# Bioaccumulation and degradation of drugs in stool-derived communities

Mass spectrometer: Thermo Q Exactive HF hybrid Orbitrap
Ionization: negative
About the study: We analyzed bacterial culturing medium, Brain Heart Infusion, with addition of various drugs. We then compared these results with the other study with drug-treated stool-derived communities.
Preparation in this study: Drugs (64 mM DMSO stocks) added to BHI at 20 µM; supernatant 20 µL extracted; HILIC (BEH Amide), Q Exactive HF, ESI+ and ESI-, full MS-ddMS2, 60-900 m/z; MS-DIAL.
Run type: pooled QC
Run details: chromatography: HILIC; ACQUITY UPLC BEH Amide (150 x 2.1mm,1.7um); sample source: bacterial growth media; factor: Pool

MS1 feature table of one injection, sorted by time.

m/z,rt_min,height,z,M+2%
357.251,2.67,3.4e5,-,-
573.269,2.67,3.3e5,-,-
200.056,2.67,3.0e5,-,-
401.204,2.67,3.0e5,-,-
166.018,2.67,3.0e5,-,-
275.089,2.67,2.8e5,-,-
131.045,2.67,2.8e5,-,-
245.121,2.67,2.5e5,-,-
326.125,2.67,2.4e5,-,-
261.088,2.67,2.3e5,-,-
246.111,2.67,2.2e5,-,-
385.173,2.67,2.0e5,-,-
313.078,2.67,2.0e5,-,-
347.110,2.67,2.0e5,-,-
122.024,2.67,1.6e5,-,-
473.226,2.67,1.5e5,-,-
118.476,2.67,1.3e5,-,-
345.104,2.68,9.9e5,-,-
446.142,2.68,6.6e5,-,-
422.142,2.68,3.7e5,-,-
234.062,2.68,3.4e5,-,-
269.052,2.68,2.0e5,-,-
61.033,2.68,1.7e5,-,-
306.113,2.68,1.3e5,-,-
263.071,2.69,8.5e5,-,-
358.125,2.69,5.6e5,-,-
544.263,2.69,5.3e5,-,-
289.141,2.69,2.3e5,-,-
744.341,2.69,1.8e5,-,-
490.167,2.69,1.2e5,-,-
421.183,2.70,1.0e6,1,-
435.189,2.70,1.0e6,1,-
526.216,2.70,8.8e5,-,-
202.997,2.70,4.6e5,-,-
495.257,2.70,2.7e5,-,-
392.118,2.70,2.2e5,-,-
563.247,2.70,1.5e5,-,-
226.039,2.70,1.1e6,-,-
484.242,2.70,1.0e6,1,-
298.114,2.70,6.5e5,-,-
